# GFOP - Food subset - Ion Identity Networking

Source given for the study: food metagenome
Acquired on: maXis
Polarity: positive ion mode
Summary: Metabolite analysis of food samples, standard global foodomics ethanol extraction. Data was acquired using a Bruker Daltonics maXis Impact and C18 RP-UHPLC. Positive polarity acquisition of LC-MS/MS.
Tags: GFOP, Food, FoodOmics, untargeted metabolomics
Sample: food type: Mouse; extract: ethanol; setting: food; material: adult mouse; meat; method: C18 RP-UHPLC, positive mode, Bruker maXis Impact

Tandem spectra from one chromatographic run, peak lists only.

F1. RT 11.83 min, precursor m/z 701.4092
strong (>30%): 701.4130
medium (5-30%): 698.9431 561.4960 495.2665
weak (<5%): 184.0747

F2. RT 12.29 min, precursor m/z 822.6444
strong (>30%): 822.6425
weak (<5%): 184.0709 484.3246 264.2724

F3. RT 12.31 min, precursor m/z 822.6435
strong (>30%): 822.6407
weak (<5%): 184.0717 649.5188

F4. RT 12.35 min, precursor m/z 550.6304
strong (>30%): 550.6299
medium (5-30%): 266.2822 284.2927
weak (<5%): 534.5556

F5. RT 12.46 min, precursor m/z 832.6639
strong (>30%): 832.6635 184.0730
medium (5-30%): 830.5750
weak (<5%): 185.0772

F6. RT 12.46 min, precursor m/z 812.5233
strong (>30%): 264.2687
medium (5-30%): 671.5037 265.2716 630.6167 812.5223 792.6699 282.2798 164.0086 769.4798 184.0736 672.5041 631.6252 612.6074 252.2695 793.6715 120.9667 649.5163 770.4742 675.5334 650.5151
weak (<5%): 613.6097

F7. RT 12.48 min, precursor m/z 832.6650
strong (>30%): 832.6617 184.0729
medium (5-30%): 830.5660

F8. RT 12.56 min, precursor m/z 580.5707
strong (>30%): 264.2690
medium (5-30%): 265.2712 282.2798 252.2685 250.2528
weak (<5%): 278.2853 562.5551

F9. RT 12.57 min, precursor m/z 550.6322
strong (>30%): 550.6318
medium (5-30%): 550.5587

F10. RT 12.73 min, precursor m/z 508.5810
strong (>30%): 508.5819
medium (5-30%): 506.5280
weak (<5%): 506.5712 488.5263 270.3161

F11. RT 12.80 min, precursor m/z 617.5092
strong (>30%): 617.5125 540.0042

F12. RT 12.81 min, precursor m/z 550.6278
strong (>30%): 550.6313
medium (5-30%): 298.3478
weak (<5%): 266.2856

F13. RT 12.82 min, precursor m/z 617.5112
strong (>30%): 617.5131 540.0063
medium (5-30%): 558.0176 415.9677

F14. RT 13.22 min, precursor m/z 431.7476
strong (>30%): 184.0743 163.0150 124.9997
medium (5-30%): 86.0983 140.9865 189.0063 169.0147 181.0266 359.1665 203.0220 229.0364 335.1627 191.0045 167.0011 223.0265 179.0088 185.0099 211.0261 164.9984 157.0151 174.9912 358.1720 166.0618 153.9919 154.9995 367.1893 91.0568 201.0058

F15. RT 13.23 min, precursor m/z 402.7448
strong (>30%): 343.1940 228.9793 361.2036 154.9417 172.9522 210.9668 190.9618 367.1949 369.2101
medium (5-30%): 136.9307 339.2207 246.9899 344.1996 115.9618 116.9701 192.9569 117.9603 362.2082 337.2026 321.2103 368.1943 133.9742 179.9735 306.9833 357.2296 230.9945 215.9937 118.9703

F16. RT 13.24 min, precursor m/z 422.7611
strong (>30%): 343.1949 361.2054 337.2054
medium (5-30%): 344.1980 163.0156 184.0728 86.0980 124.9997 338.2068 362.2080 319.1954 198.9684 216.9796 355.2148 180.9587 258.0397
weak (<5%): 347.1872 181.0264 369.2142 345.1961

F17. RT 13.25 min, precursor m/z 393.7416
strong (>30%): 367.1950
medium (5-30%): 368.1973 154.9400 136.9319 172.9497 190.9607 210.9689 385.1997
weak (<5%): 215.9930

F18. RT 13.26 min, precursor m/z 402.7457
strong (>30%): 343.1947 228.9790 154.9419 367.1941 361.2045 210.9674 136.9321 172.9516 369.2090 115.9628 190.9623
medium (5-30%): 133.9718 339.2202 192.9570 246.9903 362.2108 116.9699 344.2002 135.9700 117.9607 197.9861 215.9936 228.9422 370.2130 383.1650 170.9157 316.9848 230.9377

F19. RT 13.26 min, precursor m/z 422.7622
strong (>30%): 343.1950 361.2057 337.2057 344.1978
medium (5-30%): 163.0158 184.0741 125.0002 319.1948 86.0974 216.9791 362.2080 338.2093 355.2059 335.1674 198.9687 369.2096 137.0007
weak (<5%): 258.0464 383.1664 357.2331 181.0258

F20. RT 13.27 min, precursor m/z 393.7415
strong (>30%): 367.1945 368.1996
medium (5-30%): 136.9310 172.9534 215.9937 154.9433 210.9653 385.2058 190.9614 213.9590 256.0030 184.0741
